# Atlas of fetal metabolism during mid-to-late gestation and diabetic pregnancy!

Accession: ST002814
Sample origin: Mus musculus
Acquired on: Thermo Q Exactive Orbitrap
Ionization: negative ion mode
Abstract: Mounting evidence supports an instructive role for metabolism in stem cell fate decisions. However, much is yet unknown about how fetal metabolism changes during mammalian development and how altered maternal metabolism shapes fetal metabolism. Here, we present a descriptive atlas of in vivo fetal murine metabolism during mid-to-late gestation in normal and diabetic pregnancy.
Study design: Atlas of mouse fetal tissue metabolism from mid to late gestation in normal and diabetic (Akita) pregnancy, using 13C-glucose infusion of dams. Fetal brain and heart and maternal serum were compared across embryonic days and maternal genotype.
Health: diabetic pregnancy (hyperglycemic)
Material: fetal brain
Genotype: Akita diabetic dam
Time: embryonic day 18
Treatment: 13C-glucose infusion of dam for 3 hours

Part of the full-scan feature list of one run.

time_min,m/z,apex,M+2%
12.01,240.8885,1.3e4,-
12.01,328.8775,1.2e4,-
12.07,188.9378,1.1e5,-
12.07,222.9137,5.7e4,-
12.07,290.8925,5.6e4,-
12.07,166.9558,5.2e4,-
12.07,206.9484,4.6e4,-
12.07,350.8589,3.9e4,-
12.07,134.9714,3.1e4,-
12.07,194.9387,2.4e4,-
12.07,312.0099,2.3e4,-
12.07,138.9088,2.3e4,-
12.07,294.9026,2.2e4,-
12.07,244.9046,2.1e4,-
12.07,268.0700,2.1e4,-
12.07,264.9072,2.0e4,-
12.07,156.9194,2.0e4,-
12.07,194.8315,1.8e4,-
12.07,270.8874,1.6e4,-
12.07,194.8967,1.5e4,-
12.07,162.9590,1.4e4,-
12.07,291.8924,1.4e4,-
12.07,354.8773,1.4e4,-
12.07,238.8876,1.3e4,-
12.07,244.8735,1.2e4,-
12.07,310.8762,1.2e4,-
12.13,122.9659,1.7e5,-
12.13,184.9663,9.2e4,-
12.13,182.8978,7.6e4,-
12.13,140.9765,6.8e4,-
12.13,328.9235,4.8e4,-
12.13,254.9180,3.5e4,-
12.13,298.9121,3.4e4,-
12.13,246.9286,3.2e4,-
12.13,220.9349,2.6e4,-
12.13,196.9273,2.5e4,-
12.13,314.8849,2.4e4,-
12.13,116.9416,2.3e4,-
12.13,116.9227,1.9e4,-
12.13,194.9507,1.6e4,-
12.13,158.9743,1.5e4,-
12.13,171.9586,1.3e4,-
12.13,280.9032,1.3e4,-
12.13,197.9564,1.3e4,-
12.13,214.9382,1.2e4,-
12.13,113.0592,1.2e4,-
12.13,200.9404,1.2e4,-
12.19,206.0453,7.5e4,-
12.19,250.9465,5.5e4,-
12.19,235.9523,4.4e4,-
12.19,138.9398,3.4e4,-
12.19,276.9307,3.3e4,-
12.19,116.8941,1.7e4,-
12.19,176.8939,1.6e4,-
12.19,215.0460,1.6e4,-
12.19,116.9304,1.3e4,-
12.19,310.9006,1.2e4,-
12.25,154.9456,1.0e5,-
12.25,232.9233,8.6e4,-
12.25,173.9560,7.5e4,-
12.25,174.9531,5.7e4,-
12.25,258.9198,3.7e4,-
12.25,116.9404,2.9e4,-
12.25,194.9334,2.0e4,-
12.25,116.9606,1.9e4,-
12.25,233.9229,1.6e4,-
12.31,313.1843,1.2e5,-
12.31,183.0290,8.2e4,-
12.31,251.0613,5.0e4,-
12.31,291.0541,4.5e4,-
12.31,287.0378,4.1e4,-
12.31,285.0369,4.0e4,-
12.31,269.0720,3.7e4,-
12.31,243.0800,3.2e4,-
12.31,336.8968,2.6e4,-
12.31,343.0617,2.3e4,-
12.31,309.0516,2.3e4,-
12.31,293.1748,2.1e4,-
12.31,381.2015,2.0e4,-
12.31,170.0999,2.0e4,-
12.31,95.0036,1.7e4,-
12.31,361.1489,1.5e4,-
12.31,194.9764,1.4e4,-
12.31,127.0748,1.2e4,-
12.31,166.0760,1.2e4,-
12.36,185.0891,1.7e5,-
12.36,170.9953,1.4e5,-
12.36,265.0560,1.3e5,-
12.36,203.0872,8.7e4,-
12.36,115.9190,8.6e4,-
12.36,229.0791,7.7e4,-
12.36,245.0222,6.8e4,-
12.36,219.0650,6.0e4,-
12.36,406.9005,5.1e4,-
12.36,233.1017,2.1e4,-
12.36,209.0078,1.8e4,-
12.36,170.0807,1.8e4,-
12.36,212.0874,1.8e4,-
12.36,201.0753,1.3e4,-
12.41,440.0191,1.3e5,-
12.41,182.8960,8.5e4,-
12.41,488.1346,8.1e4,-
12.41,462.0021,6.4e4,-
12.41,510.1307,4.9e4,-
12.41,526.0929,4.5e4,-
12.41,510.1153,4.0e4,-
12.41,223.0866,3.6e4,-
12.41,187.0596,1.7e4,-
12.41,226.1071,1.7e4,-
12.41,215.0658,1.7e4,-
12.41,240.1423,1.5e4,-
12.47,194.0283,1.5e5,-
12.47,531.1475,1.2e5,-
12.47,182.9548,8.4e4,-
12.47,195.0319,5.7e4,-
12.47,344.0474,4.4e4,-
12.47,182.9467,3.6e4,-
12.47,346.0569,3.5e4,-
12.47,159.5794,3.4e4,-
12.47,184.9885,3.0e4,-
12.47,103.0133,2.1e4,-
12.47,184.8910,1.9e4,-
12.47,441.9818,1.8e4,-
12.47,729.0532,1.7e4,-
12.47,152.0700,1.6e4,-
12.47,137.0340,1.5e4,-
12.52,172.0599,2.1e5,-
12.52,137.5309,2.1e5,-
12.52,80.0154,1.7e5,-
12.52,984.1789,1.6e5,12
12.52,324.0741,1.4e5,-
12.52,284.0398,1.3e5,-
12.52,196.0599,1.3e5,-
12.52,679.0798,1.2e5,10
12.52,71.2377,1.2e5,-
12.52,173.0075,1.0e5,-
12.52,150.5205,7.7e4,-
12.52,380.0272,7.5e4,-
12.52,490.1229,7.4e4,-
12.52,423.0374,6.2e4,-
12.52,665.0880,6.0e4,-
12.52,129.0273,5.9e4,-
12.52,852.2157,5.8e4,-
12.52,107.5204,5.0e4,-
12.52,362.0291,4.7e4,-
12.52,504.1126,4.7e4,-
12.52,73.6802,4.5e4,-
12.52,138.0327,4.3e4,-
12.52,213.0626,4.2e4,-
12.52,783.0689,4.0e4,-
12.52,129.5153,3.7e4,-
12.52,417.9911,3.6e4,-
12.52,184.9340,3.0e4,-
12.52,110.0194,2.9e4,-
12.52,71.3491,2.8e4,-
12.52,75.5127,2.8e4,-
12.52,306.0631,2.7e4,-
12.52,687.0702,2.7e4,-
12.52,320.9124,2.2e4,-
12.52,80.2662,2.0e4,-
12.52,205.1583,1.6e4,-
12.52,160.0234,1.5e4,-
12.52,99.0062,1.3e4,-
12.52,131.0697,1.3e4,-
12.58,685.0944,2.1e5,-
12.58,319.9134,1.4e5,-
12.58,319.9812,1.1e5,-
12.58,182.9366,1.0e5,-
12.58,302.0646,7.8e4,-
12.58,301.9898,7.6e4,-
12.58,701.0615,6.8e4,-
12.58,398.0373,6.4e4,-
12.58,761.0877,4.7e4,-
12.58,86.0228,3.5e4,-
12.58,874.1959,3.3e4,-
12.58,302.0733,3.3e4,-
12.58,71.2367,3.1e4,-
12.58,172.0235,2.9e4,-
12.58,213.0769,2.6e4,-
12.58,258.0605,2.3e4,-
12.58,73.6790,2.1e4,-
12.58,533.1708,2.0e4,-
12.58,241.2161,1.8e4,-
12.58,185.0801,1.8e4,-
12.58,360.0412,1.7e4,-
12.58,100.0387,1.6e4,-
12.58,129.0370,1.5e4,-
12.58,441.0223,1.3e4,-
12.63,502.0107,1.2e5,-
12.63,358.0168,1.2e5,-
12.63,342.0306,1.1e5,-
12.63,362.0168,3.9e4,-
12.63,301.9979,3.8e4,-
12.63,184.9863,3.4e4,-
12.63,159.5471,3.4e4,-
12.63,501.0145,3.3e4,-
12.63,126.0544,1.7e4,-
12.63,129.9986,1.6e4,-
12.63,170.0443,1.3e4,-
12.69,358.0074,8.7e4,-
12.69,707.0737,5.6e4,-
12.69,306.1653,5.4e4,-
12.69,440.0061,5.4e4,-
12.69,553.1304,5.2e4,-
12.69,723.0426,3.9e4,-
12.69,379.9992,3.5e4,-
12.69,379.9879,2.4e4,-
12.69,446.0157,2.2e4,-
12.69,532.1506,2.0e4,-
12.69,156.1013,1.6e4,-
12.69,143.0109,1.3e4,-
12.69,185.1169,1.3e4,-
12.75,182.9908,9.8e4,-
12.75,386.0064,6.8e4,-
12.75,364.0123,4.9e4,-
12.75,461.9871,3.6e4,-
12.75,244.1651,3.2e4,-
12.75,123.9447,2.7e4,-
12.75,535.9933,2.5e4,-
12.75,557.9752,2.1e4,-
12.80,184.9510,2.6e4,-
12.80,313.1843,2.5e4,-
12.80,285.0367,2.2e4,-
12.80,254.9805,2.2e4,-
12.80,483.9829,2.0e4,-
12.80,385.9937,1.9e4,-
12.80,269.0719,1.7e4,-
12.80,243.0800,1.6e4,-
12.80,173.0790,1.6e4,-
12.80,401.9810,1.6e4,-
12.80,251.0612,1.5e4,-
12.86,195.9043,2.3e5,-
12.86,272.8821,1.8e5,-
12.86,170.9953,1.3e5,-
12.86,117.9270,1.2e5,-
12.86,192.9100,6.8e4,-
12.86,196.9019,5.5e4,-
12.86,516.1545,4.1e4,-
12.86,494.1715,3.6e4,-
12.86,273.8819,3.5e4,-
12.86,238.1073,3.3e4,-
12.86,290.8927,3.3e4,-
12.86,411.0879,2.6e4,-
12.86,336.8969,2.2e4,-
12.86,350.8589,2.0e4,-
12.86,538.1367,1.9e4,-
12.86,274.8794,1.3e4,-
12.91,319.0620,9.1e4,-
12.91,112.9357,4.2e4,-
12.91,341.1901,3.4e4,-
12.91,258.9199,3.1e4,-
12.91,188.0914,1.3e4,-
12.97,343.0618,2.7e4,-
12.97,195.0497,1.3e4,-
12.97,138.9859,1.3e4,-
12.97,99.9241,1.2e4,-
13.02,131.0809,1.8e5,-
13.02,173.9560,1.1e5,-
13.02,235.0776,9.9e4,-
13.02,369.1961,9.4e4,-
13.02,182.8980,6.5e4,-
13.02,293.0621,6.2e4,-
13.02,384.1907,5.4e4,-
13.02,347.2144,5.3e4,-
13.02,178.0583,5.2e4,-
13.02,124.0057,5.0e4,-
13.02,213.0829,4.9e4,-
13.02,271.0803,4.9e4,-
13.02,257.0856,4.7e4,-
13.02,229.0606,4.7e4,-
13.02,174.1003,4.4e4,-
13.02,391.1781,3.3e4,-
13.02,211.0587,2.8e4,-
13.02,184.8931,2.6e4,-
13.02,156.0763,2.1e4,-
13.02,154.0604,1.9e4,-
13.02,381.2014,1.8e4,-
13.02,251.0929,1.6e4,-
13.02,337.0260,1.4e4,-
13.02,485.0238,1.3e4,-
13.02,407.0470,1.2e4,-
13.02,251.0517,1.2e4,-
13.08,182.9548,8.0e4,-
13.08,174.9532,7.1e4,-
13.08,279.0675,6.6e4,-
13.08,301.0493,6.5e4,-
13.08,253.0754,3.9e4,-
13.08,295.0322,3.3e4,-
13.08,315.0436,3.0e4,-
13.08,362.1462,2.9e4,-
13.08,319.0474,2.2e4,-
13.08,173.0428,2.1e4,-
13.08,173.0952,1.9e4,-
13.08,335.0247,1.9e4,-
13.08,173.0966,1.7e4,-
13.08,341.0414,1.4e4,-
13.08,361.1489,1.3e4,-
13.08,385.0313,1.2e4,-
13.08,295.0411,1.2e4,-
13.13,182.9297,3.5e4,-
13.13,173.1272,1.7e4,-
13.13,173.0804,1.5e4,-
13.19,154.9457,1.3e5,-
13.19,232.9234,1.1e5,-
13.19,308.0563,2.7e4,-
13.19,317.8724,2.0e4,-
13.25,153.0653,1.8e4,-
13.25,233.9230,1.6e4,-
13.25,180.9507,1.3e4,-
13.30,94.9914,2.0e5,-
13.30,137.0259,1.3e4,-
13.36,310.9008,2.2e4,-
13.36,174.9605,1.6e4,-
13.36,236.9202,1.2e4,-
13.36,292.8902,1.2e4,-
13.36,172.9808,1.2e4,-
13.42,136.9605,2.4e4,-
13.42,192.9180,1.8e4,-
13.42,196.9272,1.6e4,-
13.48,449.1029,2.0e5,16
13.48,224.0476,5.0e4,-
13.48,198.9529,4.8e4,-
13.48,118.9499,4.1e4,-
13.48,155.9453,1.4e4,-
13.48,493.0680,1.3e4,-
13.53,209.1004,3.9e4,-
13.53,298.9122,3.7e4,-
13.53,471.0850,3.5e4,-
13.59,187.1185,2.3e5,-
13.59,158.9424,5.1e4,-
13.59,276.9311,2.7e4,-
13.59,220.9349,2.5e4,-
13.59,94.9691,2.1e4,-
13.59,307.0786,1.2e4,-
13.65,182.9875,8.2e4,-
13.65,184.9313,3.2e4,-
13.65,208.9333,2.4e4,-
13.70,182.9557,8.0e4,-
13.70,185.0280,1.9e4,-
13.70,152.9253,1.8e4,-
13.70,286.0120,1.7e4,-
13.70,132.9827,1.7e4,-
13.76,134.9715,3.3e4,-
13.76,172.9158,1.4e4,-
13.82,182.9301,4.3e4,-
13.82,174.9455,3.6e4,-
13.88,260.8726,1.8e5,-
13.88,118.9406,1.0e5,-
13.88,282.8544,6.0e4,-
13.88,378.8417,2.4e4,-
13.88,322.8467,2.1e4,-
13.88,240.8695,1.6e4,-
13.88,358.8489,1.6e4,-
13.88,276.8464,1.5e4,-
13.88,240.8948,1.5e4,-
13.88,146.9193,1.4e4,-
13.88,280.8593,1.3e4,-
13.88,298.8281,1.2e4,-
13.94,183.0276,7.8e4,-
13.94,182.9786,2.8e4,-
13.94,182.9966,2.5e4,-
13.94,300.8523,2.0e4,-
13.94,184.9365,1.7e4,-
13.94,138.9306,1.3e4,-
14.00,139.0054,2.2e4,-
14.00,471.9593,1.5e4,-
14.06,136.9480,2.2e4,-
14.06,320.8946,1.8e4,-
14.18,182.9556,7.5e4,-
14.24,358.8363,3.3e4,-
14.24,182.9451,3.3e4,-
14.24,484.8774,1.7e4,-
14.29,158.9238,1.6e5,-
14.29,340.8383,1.3e5,-
14.29,183.0293,7.0e4,-
14.29,362.8206,4.2e4,-
14.29,178.9137,3.2e4,-
14.29,182.9797,2.6e4,-
14.29,384.8026,1.7e4,-
14.29,380.8182,1.7e4,-
14.29,320.8609,1.5e4,-
14.29,388.8901,1.4e4,-
14.29,186.9028,1.4e4,-
14.29,416.8317,1.2e4,-
14.35,215.0460,1.4e4,-
14.47,206.0454,7.5e4,-
14.59,176.9406,3.1e4,-
14.65,194.9386,2.6e4,-
14.65,182.9973,2.1e4,-
14.71,150.9365,1.2e4,-
14.76,182.9298,4.4e4,-
14.76,198.9074,1.7e4,-
14.82,398.8224,7.9e4,-
14.82,268.0701,2.5e4,-
14.82,209.8917,2.4e4,-
14.82,420.8044,1.3e4,-
14.88,258.8906,1.2e4,-
15.00,140.9639,1.1e5,-
15.00,183.0273,6.9e4,-
15.00,123.9448,2.1e4,-
